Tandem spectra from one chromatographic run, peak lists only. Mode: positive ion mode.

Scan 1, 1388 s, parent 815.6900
* 797.7532 -> 2886
* 796.8355 -> 205
* 186.0520 -> 994
* 185.0545 -> 2698
* 184.0312 -> 10000

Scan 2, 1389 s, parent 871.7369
* 854.6682 -> 715
* 853.9048 -> 1537
* 853.1846 -> 668
* 841.7261 -> 306
* 836.2778 -> 1035
* 822.6372 -> 442
* 813.6722 -> 5356
* 812.6472 -> 5112
* 811.9524 -> 1168
* 785.7806 -> 435
* 758.1856 -> 294
* 752.6019 -> 326
* 689.4009 -> 450
* 688.4354 -> 10000
* 655.4180 -> 301
* 633.4965 -> 527
* 611.4266 -> 293
* 569.8834 -> 538
* 556.7417 -> 804
* 533.2928 -> 417
* 524.4358 -> 335
* 253.1470 -> 497

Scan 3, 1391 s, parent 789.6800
* 771.7137 -> 723
* 770.6977 -> 1628
* 186.0409 -> 264
* 185.0206 -> 1764
* 184.0527 -> 10000

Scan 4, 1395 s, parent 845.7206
* 837.2713 -> 4111
* 836.5137 -> 10000
* 828.6624 -> 286
* 827.7673 -> 2064
* 816.4515 -> 5308
* 815.5328 -> 1344
* 809.8741 -> 347
* 807.7841 -> 315
* 807.0468 -> 386
* 786.7732 -> 351
* 754.8350 -> 303
* 754.0920 -> 615
* 656.7825 -> 262
* 632.8539 -> 363
* 631.6830 -> 1703
* 630.7192 -> 3350
* 531.4661 -> 651
* 530.7249 -> 2625
* 529.7547 -> 792
* 522.0181 -> 591
* 521.1552 -> 735
* 184.0652 -> 1000

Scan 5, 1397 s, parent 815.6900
* 807.3121 -> 104
* 806.6194 -> 121
* 797.7711 -> 3210
* 604.7614 -> 117
* 513.9693 -> 163
* 186.0656 -> 916
* 185.0634 -> 2734
* 184.0693 -> 10000

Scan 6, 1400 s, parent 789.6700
* 771.7687 -> 1090
* 770.7419 -> 1235
* 186.0530 -> 458
* 185.0680 -> 1942
* 184.0633 -> 10000

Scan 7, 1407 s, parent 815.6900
* 797.8292 -> 1816
* 796.9274 -> 242
* 186.1048 -> 459
* 185.0821 -> 1370
* 184.0826 -> 10000

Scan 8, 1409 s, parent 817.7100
* 799.7512 -> 1266
* 798.6993 -> 277
* 186.0277 -> 847
* 185.0338 -> 2539
* 184.0344 -> 10000

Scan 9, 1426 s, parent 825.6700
* 825.6760 -> 2510
* 766.6000 -> 10000
* 765.5983 -> 2793
* 764.5955 -> 122
* 642.6085 -> 7256
* 641.6055 -> 3066
* 640.6017 -> 808
* 620.6248 -> 197
* 146.9822 -> 713

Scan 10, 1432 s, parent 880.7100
* 880.7159 -> 4138
* 862.7078 -> 189
* 837.6993 -> 196
* 821.7679 -> 438
* 820.6359 -> 635
* 697.7115 -> 150
* 696.6662 -> 211
* 594.5173 -> 170
* 593.5928 -> 312
* 592.5645 -> 213
* 186.1110 -> 575
* 185.0218 -> 1912
* 184.0134 -> 10000

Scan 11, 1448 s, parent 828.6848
* 819.1102 -> 139
* 811.6915 -> 359
* 810.7982 -> 514
* 809.9553 -> 287
* 800.1184 -> 101
* 799.4217 -> 3582
* 798.4784 -> 1973
* 770.8377 -> 114
* 769.7953 -> 1132
* 768.7106 -> 2227
* 767.7988 -> 304
* 645.7685 -> 130
* 633.7354 -> 215
* 632.7356 -> 269
* 620.8231 -> 179
* 566.6308 -> 183
* 184.0326 -> 10000

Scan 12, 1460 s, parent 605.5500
* 596.8414 -> 444
* 588.2792 -> 664
* 587.5831 -> 5707
* 586.6321 -> 10000
* 575.6707 -> 575
* 574.5876 -> 976
* 545.4048 -> 400
* 531.4019 -> 847
* 341.3099 -> 2293
* 321.2535 -> 896
* 267.2917 -> 1690
* 265.2389 -> 5572
* 264.2681 -> 4593
* 250.2824 -> 299
* 249.2799 -> 306
* 247.2516 -> 1148
* 237.2944 -> 289
* 236.2265 -> 766
* 151.1345 -> 344
* 135.1667 -> 394

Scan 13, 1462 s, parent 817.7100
* 817.7134 -> 4331
* 799.7416 -> 3257
* 758.6650 -> 135
* 757.6274 -> 181
* 693.7604 -> 174
* 186.0541 -> 1046
* 185.0313 -> 2717
* 184.0075 -> 10000

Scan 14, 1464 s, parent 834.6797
* 835.1605 -> 73
* 835.0851 -> 84
* 835.0132 -> 84
* 834.9418 -> 74
* 834.6821 -> 10000
* 834.4292 -> 56
* 834.3569 -> 61
* 834.2847 -> 59

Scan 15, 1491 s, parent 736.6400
* 736.6422 -> 1001
* 719.6785 -> 10000
* 718.8580 -> 2312
* 717.9384 -> 300
* 701.6604 -> 3901
* 700.8192 -> 458
* 547.4828 -> 266
* 546.4481 -> 174
* 519.4667 -> 7842
* 518.5153 -> 6479
* 517.4839 -> 1721
* 491.4617 -> 238
* 490.5016 -> 206
* 441.4039 -> 3689
* 440.4439 -> 5063
* 439.4266 -> 2000
* 438.4291 -> 171
* 318.2423 -> 184
* 262.2413 -> 508
* 261.1974 -> 443
* 257.2456 -> 164
* 243.2188 -> 159

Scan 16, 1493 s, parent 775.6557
* 775.6506 -> 10000
* 766.8845 -> 286
* 758.7138 -> 1688
* 757.7437 -> 1989
* 756.8892 -> 1027
* 743.8657 -> 216
* 739.5566 -> 381
* 729.7443 -> 251
* 717.5815 -> 422
* 716.6727 -> 486
* 715.5779 -> 959
* 714.8074 -> 297
* 701.6335 -> 201
* 690.6898 -> 696
* 689.8820 -> 250
* 658.6492 -> 342
* 645.4064 -> 373
* 643.4600 -> 204
* 601.6688 -> 270
* 519.3953 -> 210
* 413.2612 -> 220
* 184.2282 -> 209

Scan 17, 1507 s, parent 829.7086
* 811.8000 -> 1547
* 801.7055 -> 2019
* 679.6542 -> 454
* 665.6527 -> 1312
* 605.4880 -> 1716
* 601.5936 -> 552
* 577.4533 -> 553
* 565.4487 -> 10000
* 564.8264 -> 410
* 563.4189 -> 4761
* 551.4385 -> 1893
* 550.4222 -> 542
* 549.4097 -> 646
* 547.5233 -> 392
* 545.4395 -> 626
* 533.4479 -> 319
* 415.4351 -> 579
* 301.1226 -> 2319
* 299.1240 -> 414
* 285.1076 -> 973
* 283.1215 -> 961
* 184.0348 -> 327

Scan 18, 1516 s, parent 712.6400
* 695.6966 -> 1384
* 694.7983 -> 10000
* 693.9323 -> 412
* 676.7632 -> 997
* 550.7161 -> 195
* 523.5268 -> 2751
* 522.5491 -> 4124
* 521.5413 -> 1432
* 495.4958 -> 2913
* 494.4996 -> 5171
* 493.5493 -> 1860
* 467.5305 -> 187
* 466.4877 -> 197
* 441.4353 -> 521
* 440.4502 -> 1022
* 439.4910 -> 621
* 413.4072 -> 2101
* 412.4222 -> 5503
* 411.4240 -> 3101
* 344.2840 -> 287
* 343.2851 -> 967
* 325.2634 -> 231

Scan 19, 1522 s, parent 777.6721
* 760.6841 -> 2952
* 759.7537 -> 10000
* 758.7678 -> 8629
* 750.7571 -> 830
* 741.7199 -> 1202
* 731.8392 -> 967
* 718.7770 -> 986
* 717.6955 -> 5184
* 716.7456 -> 1195
* 714.6124 -> 1346
* 703.5123 -> 990
* 690.7359 -> 826
* 668.5844 -> 938
* 653.8240 -> 1102
* 652.6951 -> 1396
* 647.2429 -> 1233
* 633.0045 -> 989
* 631.3793 -> 848
* 617.4858 -> 891
* 604.5962 -> 816
* 592.6357 -> 839
* 577.4423 -> 1158

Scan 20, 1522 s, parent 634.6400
* 634.6494 -> 1526
* 616.6385 -> 1571
* 615.6300 -> 225
* 370.3942 -> 153
* 369.3925 -> 312
* 368.3895 -> 792
* 284.2850 -> 583
* 283.2831 -> 2443
* 282.2797 -> 1927
* 266.2749 -> 2466
* 265.2723 -> 10000
* 264.2690 -> 8032
* 254.2759 -> 320
* 253.2725 -> 1143
* 252.2691 -> 1005
* 121.1012 -> 135
* 109.1012 -> 101
* 95.0853 -> 152

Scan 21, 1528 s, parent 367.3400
* 349.3452 -> 3464
* 311.2607 -> 2988
* 283.2470 -> 2281
* 273.3159 -> 2320
* 259.2634 -> 2579
* 255.2341 -> 7973
* 247.2798 -> 2728
* 241.2173 -> 8595
* 233.2518 -> 2348
* 227.1780 -> 3469
* 219.1993 -> 7324
* 213.1837 -> 3393
* 201.1739 -> 2741
* 199.1652 -> 2710
* 187.1544 -> 3563
* 173.1223 -> 3935
* 161.1218 -> 2796
* 159.0920 -> 9837
* 149.1485 -> 2078
* 147.1107 -> 7749
* 145.1163 -> 10000
* 133.0990 -> 5442

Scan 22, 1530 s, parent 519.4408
* 519.4357 -> 10000
* 510.3784 -> 114
* 502.3546 -> 130
* 501.3737 -> 539
* 459.3294 -> 139
* 445.4033 -> 307
* 427.4917 -> 123
* 335.3347 -> 151
* 319.2702 -> 2352
* 301.3077 -> 184
* 263.2048 -> 1213
* 257.3001 -> 721
* 245.1936 -> 535
* 189.2210 -> 178
* 183.1451 -> 570
* 177.2128 -> 144
* 175.1102 -> 188
* 163.1059 -> 212
* 161.2096 -> 133
* 135.1656 -> 218
* 133.1306 -> 131
* 121.1123 -> 166

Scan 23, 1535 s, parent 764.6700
* 747.6862 -> 10000
* 746.7447 -> 1969
* 746.0004 -> 382
* 729.7038 -> 4043
* 728.7271 -> 462
* 603.5883 -> 420
* 575.5497 -> 384
* 547.4644 -> 3577
* 546.4876 -> 2754
* 545.5071 -> 772
* 521.4563 -> 793
* 520.4549 -> 892
* 519.4534 -> 3589
* 518.4669 -> 3162
* 517.5220 -> 1052
* 469.4399 -> 3318
* 468.4315 -> 4231
* 467.4285 -> 1904
* 466.4304 -> 415
* 465.4678 -> 380
* 262.2039 -> 413
* 261.1939 -> 399

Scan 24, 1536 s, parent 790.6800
* 773.6977 -> 10000
* 772.7002 -> 3787
* 755.7041 -> 939
* 754.7505 -> 275
* 601.5439 -> 2407
* 600.5460 -> 1873
* 599.5715 -> 460
* 573.5036 -> 474
* 572.5133 -> 416
* 521.5668 -> 188
* 520.4681 -> 188
* 519.4507 -> 320
* 518.4733 -> 276
* 495.4302 -> 774
* 494.4199 -> 1103
* 493.4578 -> 1610
* 492.4174 -> 1902
* 491.4528 -> 1220
* 490.4175 -> 697
* 489.4199 -> 335
* 262.3216 -> 122
* 261.2111 -> 141

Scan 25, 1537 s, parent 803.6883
* 803.6965 -> 10000
* 786.6130 -> 1036
* 785.7900 -> 2139
* 784.8855 -> 1743
* 768.5784 -> 316
* 767.6394 -> 396
* 759.6011 -> 245
* 745.6750 -> 367
* 744.8270 -> 254
* 743.7651 -> 1010
* 743.0691 -> 328
* 718.7892 -> 446
* 715.4714 -> 217
* 673.3780 -> 398
* 561.4659 -> 206
* 559.2418 -> 189
* 545.3345 -> 222
* 520.6238 -> 255
* 519.3718 -> 206
* 481.3863 -> 203
* 413.2966 -> 2839
* 184.0155 -> 320

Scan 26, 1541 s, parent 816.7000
* 799.7445 -> 10000
* 798.8993 -> 779
* 781.8160 -> 842
* 781.0933 -> 112
* 599.5153 -> 2151
* 598.5341 -> 1326
* 597.5291 -> 321
* 522.4614 -> 129
* 521.4592 -> 1180
* 520.4724 -> 1228
* 519.4772 -> 1381
* 518.4803 -> 1061
* 517.4851 -> 431
* 516.5241 -> 105

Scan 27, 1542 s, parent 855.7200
* 855.7098 -> 10000
* 846.9084 -> 237
* 838.6461 -> 803
* 837.7808 -> 2460
* 836.9528 -> 596
* 828.6887 -> 203
* 820.7549 -> 607
* 819.5834 -> 312
* 797.6344 -> 385
* 796.7117 -> 733
* 795.6073 -> 724
* 771.8505 -> 223
* 770.2917 -> 237
* 692.7715 -> 266
* 599.4771 -> 562
* 589.5496 -> 232
* 582.4630 -> 377
* 579.4202 -> 213
* 571.6094 -> 312
* 552.5794 -> 306
* 551.3777 -> 380
* 469.4106 -> 206

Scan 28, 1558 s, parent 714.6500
* 696.6960 -> 152
* 695.8237 -> 249
* 525.5410 -> 465
* 524.7004 -> 347
* 523.6258 -> 133
* 497.4708 -> 10000
* 496.5071 -> 9307
* 495.5530 -> 2910
* 469.4468 -> 2881
* 468.4476 -> 2937
* 467.4471 -> 1165
* 441.4101 -> 3831
* 440.4309 -> 5029
* 439.4522 -> 2114
* 413.3906 -> 137
* 412.4936 -> 151
* 411.3856 -> 143

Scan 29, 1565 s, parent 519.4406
* 519.4472 -> 10000
* 501.4626 -> 145
* 445.4185 -> 294
* 427.4122 -> 122
* 319.2719 -> 2593
* 301.3422 -> 226
* 263.2253 -> 1603
* 257.1791 -> 803
* 245.2026 -> 733
* 189.2421 -> 168
* 183.1802 -> 697
* 177.1689 -> 169
* 175.1354 -> 197
* 163.1372 -> 278
* 161.1027 -> 174
* 149.0979 -> 257
* 147.1656 -> 131
* 137.1622 -> 121
* 135.0934 -> 229
* 133.1037 -> 132
* 123.1144 -> 178
* 121.0656 -> 193

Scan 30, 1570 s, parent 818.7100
* 801.7253 -> 10000
* 800.9800 -> 2059
* 783.7322 -> 675
* 601.5269 -> 2634
* 600.5826 -> 1930
* 599.5430 -> 451
* 523.4869 -> 231
* 522.4642 -> 311
* 521.4528 -> 2477
* 520.4882 -> 2710
* 519.5402 -> 1144
* 518.5536 -> 190

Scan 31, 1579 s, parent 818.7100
* 801.7574 -> 10000
* 800.8956 -> 555
* 783.7596 -> 1371
* 603.5491 -> 178
* 602.5228 -> 131
* 601.5484 -> 2583
* 600.5809 -> 1608
* 599.5565 -> 345
* 523.4882 -> 1477
* 522.5002 -> 1545
* 521.4842 -> 1401
* 520.4667 -> 1051
* 519.4702 -> 1505
* 518.4611 -> 1229
* 517.4724 -> 393
* 262.2617 -> 104
* 261.2064 -> 142

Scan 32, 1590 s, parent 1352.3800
* 1335.1750 -> 1820
* 1334.1438 -> 1439
* 577.1735 -> 608
* 505.1021 -> 2588
* 504.1158 -> 3025
* 503.1131 -> 5078
* 431.0677 -> 4839
* 430.0547 -> 5820
* 429.0568 -> 10000
* 415.0564 -> 939
* 359.0264 -> 900
* 357.0186 -> 2333
* 356.0983 -> 3726
* 355.0458 -> 9697
* 342.8959 -> 920
* 342.0081 -> 1476
* 340.9635 -> 3552
* 326.9711 -> 817
* 324.9479 -> 1392
* 282.9688 -> 808
* 282.0407 -> 1089
* 281.0016 -> 3330

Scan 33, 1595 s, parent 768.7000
* 751.7025 -> 2023
* 750.7084 -> 2910
* 732.6876 -> 147
* 579.5388 -> 298
* 578.5491 -> 472
* 577.5447 -> 111
* 551.4989 -> 4751
* 550.5311 -> 7422
* 549.5646 -> 2349
* 523.4480 -> 4751
* 522.4774 -> 7964
* 521.5058 -> 3179
* 497.4892 -> 191
* 496.4875 -> 364
* 495.5023 -> 539
* 494.4424 -> 641
* 493.4652 -> 257
* 469.4081 -> 4500
* 468.4444 -> 10000
* 467.5104 -> 5210

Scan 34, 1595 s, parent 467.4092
* 467.4064 -> 10000
* 239.2096 -> 97
* 211.1837 -> 1212
* 183.1609 -> 1213
* 155.1064 -> 76
* 123.0982 -> 271
* 111.1109 -> 99
* 109.1063 -> 507
* 97.0869 -> 65
* 95.1295 -> 52

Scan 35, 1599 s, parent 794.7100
* 777.8194 -> 1201
* 776.8336 -> 1614
* 758.7993 -> 338
* 605.5951 -> 690
* 604.6207 -> 1165
* 603.6090 -> 298
* 577.5880 -> 3088
* 576.6390 -> 6479
* 575.6755 -> 2214
* 549.5449 -> 1356
* 548.5660 -> 2905
* 547.5986 -> 1102
* 523.5226 -> 453
* 522.5181 -> 972
* 521.5275 -> 2783
* 520.5496 -> 5898
* 519.5486 -> 2605
* 497.4869 -> 3201
* 496.5275 -> 10000
* 495.5957 -> 5913
* 494.6054 -> 3047
* 263.3287 -> 274

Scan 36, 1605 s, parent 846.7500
* 830.5815 -> 141
* 829.7815 -> 10000
* 828.9034 -> 6738
* 811.8333 -> 687
* 810.7988 -> 421
* 602.5750 -> 135
* 601.5773 -> 2559
* 600.6194 -> 3450
* 599.6539 -> 1099
* 575.5676 -> 125
* 574.5718 -> 205
* 551.5160 -> 227
* 550.5269 -> 403
* 549.5307 -> 2671
* 548.5759 -> 4241
* 547.6437 -> 1875
* 546.7293 -> 489
* 545.6016 -> 180

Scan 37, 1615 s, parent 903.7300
* 903.7347 -> 10000
* 902.1942 -> 97
* 902.0320 -> 82
* 625.5096 -> 197
* 624.5057 -> 641
* 623.4964 -> 826
* 622.4910 -> 1959
* 621.4858 -> 965
* 620.4757 -> 709
* 619.4728 -> 295
* 603.5275 -> 114
* 602.5240 -> 367
* 601.5147 -> 409
* 600.5093 -> 918
* 599.5037 -> 425
* 598.4935 -> 283
* 597.4897 -> 108
* 303.2306 -> 89

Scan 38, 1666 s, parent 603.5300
* 603.5298 -> 10000
* 584.5501 -> 127
* 547.6306 -> 161
* 546.5261 -> 364
* 529.5355 -> 272
* 528.5341 -> 368
* 510.5277 -> 122
* 340.3328 -> 193
* 339.3412 -> 434
* 337.3565 -> 98
* 322.3245 -> 87
* 321.2919 -> 417
* 320.3074 -> 520
* 319.3430 -> 460
* 266.2851 -> 281
* 265.2993 -> 1393
* 263.3087 -> 305
* 248.2476 -> 71
* 247.2716 -> 344
* 246.2863 -> 106
* 175.2060 -> 72
* 135.1693 -> 179

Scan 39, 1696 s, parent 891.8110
* 874.9950 -> 1749
* 874.2060 -> 230
* 856.9069 -> 167
* 618.6636 -> 221
* 611.6794 -> 179
* 609.6114 -> 648
* 607.5234 -> 390
* 604.6250 -> 4504
* 603.5710 -> 2485
* 593.6895 -> 107
* 592.5921 -> 10000
* 591.5966 -> 5083
* 578.0747 -> 113

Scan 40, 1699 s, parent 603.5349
* 603.5307 -> 10000
* 547.6065 -> 117
* 529.4866 -> 303
* 528.5513 -> 78
* 511.5642 -> 54
* 341.3131 -> 190
* 339.3018 -> 513
* 321.2609 -> 292
* 320.2671 -> 102
* 319.2433 -> 544
* 301.3535 -> 54
* 267.2248 -> 107
* 266.2638 -> 58
* 265.2225 -> 1194
* 263.1857 -> 295
* 249.2193 -> 50
* 247.2245 -> 294
* 245.2210 -> 138
* 163.1867 -> 90
* 151.1520 -> 61
* 149.0958 -> 130
* 135.0894 -> 144

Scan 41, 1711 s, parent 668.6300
* 659.9575 -> 319
* 651.6965 -> 835
* 650.6965 -> 2881
* 641.6450 -> 126
* 594.4062 -> 162
* 581.5165 -> 135
* 566.6025 -> 125
* 557.2682 -> 143
* 525.2335 -> 127
* 521.4597 -> 141
* 470.7673 -> 144
* 372.4548 -> 176
* 371.3798 -> 8457
* 370.3488 -> 10000
* 369.3473 -> 4397
* 368.7092 -> 279
* 358.3645 -> 176
* 311.2960 -> 4072
* 297.3036 -> 165
* 285.3038 -> 128
* 283.3092 -> 3169
* 243.2968 -> 120

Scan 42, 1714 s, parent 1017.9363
* 741.7704 -> 181
* 737.7758 -> 350
* 735.7093 -> 113
* 729.7106 -> 490
* 715.7646 -> 152
* 687.6057 -> 142
* 661.6317 -> 229
* 650.2438 -> 138
* 649.6282 -> 5742
* 647.6297 -> 2581
* 635.6622 -> 140
* 565.5305 -> 737
* 493.4683 -> 823
* 369.3564 -> 10000
* 367.3561 -> 188
* 313.2992 -> 127
* 287.2781 -> 245
* 273.3103 -> 155
* 259.2292 -> 197
* 257.2081 -> 140
* 243.2099 -> 239

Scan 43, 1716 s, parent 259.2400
* 231.2312 -> 1501
* 217.2208 -> 1619
* 203.1772 -> 10000
* 202.1846 -> 565
* 189.1843 -> 5112
* 177.1935 -> 2683
* 176.1899 -> 607
* 175.1544 -> 4023
* 163.1652 -> 3242
* 162.1716 -> 365
* 161.1508 -> 3867
* 149.1365 -> 3115
* 147.1287 -> 8604
* 137.1353 -> 565
* 135.1216 -> 1909
* 133.1165 -> 4717
* 121.1350 -> 1460
* 119.1264 -> 1926
* 109.1444 -> 1870
* 105.0691 -> 739
* 93.1237 -> 376
* 81.0926 -> 853

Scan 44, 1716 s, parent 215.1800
* 215.1802 -> 3789
* 199.2551 -> 100
* 198.1394 -> 136
* 197.2241 -> 184
* 187.9892 -> 211
* 187.1400 -> 7627
* 173.2070 -> 5566
* 161.0806 -> 172
* 159.1269 -> 10000
* 155.1168 -> 150
* 147.1153 -> 2159
* 145.1617 -> 5537
* 135.1679 -> 1273
* 133.0868 -> 7969
* 131.1684 -> 1153
* 121.1075 -> 3086
* 119.0907 -> 4138
* 107.1223 -> 1635
* 105.0757 -> 3313
* 97.0458 -> 249
* 59.0658 -> 339

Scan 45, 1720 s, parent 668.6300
* 659.6393 -> 776
* 651.6155 -> 1578
* 650.6980 -> 4393
* 633.5386 -> 314
* 632.7814 -> 554
* 622.9427 -> 283
* 610.4500 -> 389
* 608.8635 -> 338
* 539.4493 -> 285
* 473.1849 -> 231
* 422.9622 -> 358
* 411.2831 -> 252
* 386.4225 -> 309
* 371.9781 -> 448
* 371.3157 -> 7167
* 370.3783 -> 9907
* 369.3685 -> 5090
* 368.7243 -> 222
* 358.3963 -> 503
* 312.3750 -> 824
* 311.2926 -> 10000
* 283.2589 -> 6928

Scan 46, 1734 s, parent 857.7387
* 601.5181 -> 439
* 591.4421 -> 1190
* 579.5358 -> 582
* 573.4866 -> 272
* 551.5048 -> 316
* 443.3892 -> 1809
* 441.3740 -> 5649
* 415.3583 -> 343
* 325.1438 -> 370
* 245.1543 -> 343
* 219.1384 -> 718
* 217.1226 -> 477
* 205.1227 -> 705
* 203.1071 -> 440
* 191.1072 -> 606
* 189.0916 -> 826
* 179.1071 -> 4297
* 177.0914 -> 1477
* 175.0758 -> 2705
* 165.0914 -> 10000
* 151.0757 -> 1295
* 111.1169 -> 242

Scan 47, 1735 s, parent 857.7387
* 839.9595 -> 130
* 705.8571 -> 117
* 633.6315 -> 153
* 601.6086 -> 583
* 593.4884 -> 1181
* 591.5106 -> 8105
* 579.4781 -> 227
* 577.5203 -> 195
* 573.5701 -> 407
* 443.4194 -> 1781
* 442.0215 -> 396
* 441.4117 -> 10000
* 439.4486 -> 146
* 429.4093 -> 322
* 427.4760 -> 117
* 417.3840 -> 367
* 415.4373 -> 314
* 259.2435 -> 130
* 245.2648 -> 276
* 189.1238 -> 265
* 179.1278 -> 286
* 177.0718 -> 131

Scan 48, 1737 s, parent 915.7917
* 915.7821 -> 8188
* 898.2075 -> 584
* 857.7465 -> 1056
* 656.5828 -> 504
* 528.4947 -> 776
* 524.5862 -> 468
* 510.6208 -> 607
* 446.8824 -> 487
* 443.3908 -> 767
* 441.3733 -> 2603
* 365.3948 -> 448
* 326.3058 -> 1078
* 322.9481 -> 539
* 321.9341 -> 515
* 265.1893 -> 474
* 217.2139 -> 454
* 179.1071 -> 1790
* 175.0751 -> 856
* 165.0913 -> 10000
* 144.0176 -> 456
* 141.8743 -> 477
* 109.1014 -> 480

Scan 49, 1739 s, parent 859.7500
* 602.5181 -> 1955
* 593.4510 -> 1743
* 592.4453 -> 1819
* 580.5372 -> 2874
* 579.5366 -> 1145
* 574.4868 -> 920
* 552.5076 -> 1408
* 443.3812 -> 1939
* 442.3757 -> 2910
* 441.3734 -> 1604
* 325.1431 -> 1087
* 191.1060 -> 898
* 190.0949 -> 1091
* 189.0910 -> 1710
* 180.1108 -> 1062
* 179.1069 -> 2971
* 177.0912 -> 2278
* 175.0759 -> 2379
* 166.0944 -> 3959
* 165.0912 -> 10000
* 152.0793 -> 1470
* 151.0755 -> 4032

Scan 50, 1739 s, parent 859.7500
* 841.6860 -> 450
* 603.4918 -> 317
* 602.5823 -> 550
* 595.5029 -> 1033
* 594.4901 -> 965
* 593.4385 -> 7168
* 592.4497 -> 7290
* 591.4613 -> 2200
* 579.4257 -> 358
* 574.4907 -> 377
* 445.3676 -> 1056
* 444.3567 -> 1925
* 443.3785 -> 6133
* 442.3777 -> 10000
* 441.3723 -> 5732
* 429.3756 -> 349
* 418.3751 -> 309
* 417.3790 -> 415
* 416.3395 -> 405
* 245.1520 -> 374
* 189.0524 -> 427
* 179.0978 -> 345

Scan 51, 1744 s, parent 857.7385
* 591.4415 -> 795
* 443.3891 -> 1351
* 441.3737 -> 4878
* 429.3733 -> 214
* 415.3578 -> 359
* 367.1905 -> 252
* 327.1600 -> 238
* 325.1440 -> 262
* 313.1437 -> 334
* 245.1538 -> 293
* 219.1383 -> 558
* 217.1228 -> 463
* 205.1227 -> 622
* 203.1069 -> 346
* 191.1069 -> 502
* 189.0914 -> 598
* 179.1070 -> 4109
* 177.0914 -> 1349
* 175.0757 -> 2788
* 165.0913 -> 10000
* 151.0757 -> 1148
* 111.1169 -> 211

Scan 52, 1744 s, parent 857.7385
* 839.8174 -> 185
* 633.5828 -> 196
* 601.6190 -> 268
* 593.4406 -> 1675
* 591.4536 -> 6445
* 579.4445 -> 394
* 577.4272 -> 695
* 573.4603 -> 213
* 535.3408 -> 183
* 443.3740 -> 2322
* 442.0153 -> 224
* 441.3669 -> 10000
* 439.4289 -> 227
* 429.3569 -> 294
* 417.3524 -> 244
* 415.3374 -> 410
* 329.1691 -> 294
* 313.1012 -> 385
* 245.1409 -> 208
* 189.0637 -> 225
* 179.0791 -> 389
* 177.0781 -> 183

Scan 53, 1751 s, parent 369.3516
* 287.2570 -> 5514
* 285.2324 -> 1744
* 273.2281 -> 4150
* 259.2478 -> 5271
* 257.2238 -> 5731
* 247.2226 -> 2357
* 243.2108 -> 10000
* 233.2329 -> 5676
* 229.1858 -> 3122
* 219.2170 -> 2811
* 217.1783 -> 2246
* 215.1739 -> 3663
* 205.2061 -> 2014
* 203.1919 -> 5160
* 189.1830 -> 4738
* 179.2004 -> 1611
* 175.1429 -> 3653
* 163.1641 -> 2047
* 161.1434 -> 6759
* 149.1410 -> 3469
* 147.1320 -> 4218
* 135.1127 -> 5030

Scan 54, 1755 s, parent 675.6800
* 658.5106 -> 297
* 657.5607 -> 290
* 524.1022 -> 141
* 371.3966 -> 192
* 370.3001 -> 289
* 369.4140 -> 397
* 307.2196 -> 3637
* 306.2390 -> 10000
* 305.2540 -> 7450

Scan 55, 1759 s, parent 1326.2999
* 1326.2817 -> 10000
* 1307.8013 -> 2848
* 1301.1248 -> 3542
* 1286.5328 -> 2801
* 1282.2632 -> 2704
* 1275.8412 -> 2342
* 1270.6411 -> 1732
* 1268.1534 -> 1926
* 1266.3868 -> 3538
* 1214.5394 -> 1884
* 1192.3680 -> 2832
* 1152.0012 -> 1399
* 1143.9381 -> 2504
* 1076.4702 -> 2911
* 1027.9388 -> 2650
* 1009.9443 -> 1474
* 807.6002 -> 2747
* 734.0936 -> 3645
* 693.4722 -> 1532
* 675.7469 -> 5012
* 674.8160 -> 7627
* 673.6758 -> 9209

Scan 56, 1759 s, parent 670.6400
* 653.5421 -> 9374
* 652.6564 -> 10000
* 635.3482 -> 2231
* 634.5041 -> 984
* 613.5344 -> 1165
* 612.4817 -> 2282
* 611.4088 -> 1049
* 610.3747 -> 1266
* 583.4640 -> 1015
* 555.4721 -> 934
* 425.3585 -> 1010
* 397.3981 -> 1272
* 371.3940 -> 4922
* 370.3820 -> 6209
* 369.3987 -> 2125
* 313.3670 -> 1774
* 312.3203 -> 3073
* 311.2687 -> 1812
* 303.2303 -> 2302
* 285.3511 -> 1402
* 284.3213 -> 2626
* 283.3018 -> 4092

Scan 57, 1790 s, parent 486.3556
* 484.1569 -> 3581
* 401.2719 -> 4077
* 375.8268 -> 3331
* 367.3522 -> 4514
* 343.2227 -> 4511
* 337.3049 -> 3228
* 319.6571 -> 3372
* 311.2939 -> 6382
* 283.2615 -> 10000
* 268.1267 -> 3741
* 254.1462 -> 3456
* 239.2399 -> 3285
* 209.0838 -> 3851
* 198.1975 -> 3659
* 179.1517 -> 3107
* 161.8162 -> 3169
* 122.1097 -> 2880
* 103.8863 -> 2909

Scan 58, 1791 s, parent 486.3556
* 477.6535 -> 564
* 469.3247 -> 4660
* 468.4382 -> 4914
* 451.4441 -> 1137
* 443.3259 -> 391
* 442.2672 -> 556
* 441.3052 -> 697
* 428.9753 -> 467
* 428.2289 -> 1392
* 427.1269 -> 432
* 426.2553 -> 2239
* 425.3431 -> 407
* 409.4742 -> 438
* 403.9182 -> 600
* 401.2573 -> 1148
* 399.2805 -> 10000
* 398.2616 -> 1063
* 372.2234 -> 557
* 369.1420 -> 521
* 354.2999 -> 535
* 339.3504 -> 469
* 309.2131 -> 420

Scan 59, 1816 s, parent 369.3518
* 369.3548 -> 10000
* 313.2962 -> 1092
* 287.2521 -> 3958
* 273.2615 -> 2632
* 259.2720 -> 3333
* 257.2282 -> 3782
* 247.2571 -> 1479
* 243.2377 -> 6040
* 233.2344 -> 3809
* 229.1934 -> 1932
* 219.2410 -> 1891
* 217.1866 -> 1504
* 215.1889 -> 2361
* 205.2302 -> 1450
* 203.2073 -> 3301
* 189.2112 -> 3196
* 175.1729 -> 2712
* 163.1690 -> 1160
* 161.1936 -> 3955
* 149.1790 -> 2362
* 147.1509 -> 2766
* 135.1524 -> 3210

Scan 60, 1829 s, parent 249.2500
* 231.1119 -> 1064
* 207.1622 -> 141
* 203.1856 -> 172
* 191.1871 -> 111
* 189.1174 -> 162
* 175.1808 -> 106
* 132.1174 -> 10000
* 118.1274 -> 2422

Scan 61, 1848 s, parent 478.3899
* 478.3845 -> 10000
* 470.1888 -> 532
* 469.2897 -> 550
* 461.2992 -> 6388
* 460.3795 -> 4476
* 459.4723 -> 803
* 443.2557 -> 1579
* 442.3290 -> 582
* 435.2676 -> 659
* 434.1862 -> 548
* 433.3593 -> 498
* 421.2421 -> 1453
* 420.2548 -> 1319
* 419.2226 -> 1760
* 418.2835 -> 1836
* 417.3118 -> 705
* 416.3911 -> 426
* 397.3149 -> 413
* 393.1546 -> 860
* 391.2625 -> 970
* 347.3258 -> 434
* 265.1630 -> 408

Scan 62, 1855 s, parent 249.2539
* 231.1240 -> 1094
* 221.2393 -> 136
* 207.1342 -> 128
* 205.1134 -> 122
* 203.1398 -> 139
* 189.1103 -> 221
* 132.1064 -> 10000
* 118.1166 -> 2542

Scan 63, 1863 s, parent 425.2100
* 408.2701 -> 1934
* 407.2823 -> 5492
* 406.5012 -> 1100
* 388.9869 -> 822
* 383.2632 -> 519
* 381.2714 -> 512
* 379.3137 -> 785
* 367.1432 -> 1443
* 366.2708 -> 492
* 365.1848 -> 10000
* 351.1109 -> 905
* 343.1266 -> 545
* 337.1743 -> 1144
* 325.1166 -> 608
* 323.2051 -> 519
* 311.1781 -> 507
* 307.1502 -> 611
* 295.1431 -> 1299
* 293.1657 -> 558
* 251.0735 -> 612
* 239.1804 -> 631
* 237.1625 -> 776

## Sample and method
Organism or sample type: Homo sapiens
MS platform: LTQ Velos ETD
Study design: Plasma lipidomics (LC-MS/MS) and metabolomics of patients with undiagnosed diseases and their family members, compared with a reference population of healthy individuals. Runs include blanks and NIST plasma and pooled QC samples across batches.
Material: blood plasma
Method: LC-MS/MS lipidomics, positive mode
Project: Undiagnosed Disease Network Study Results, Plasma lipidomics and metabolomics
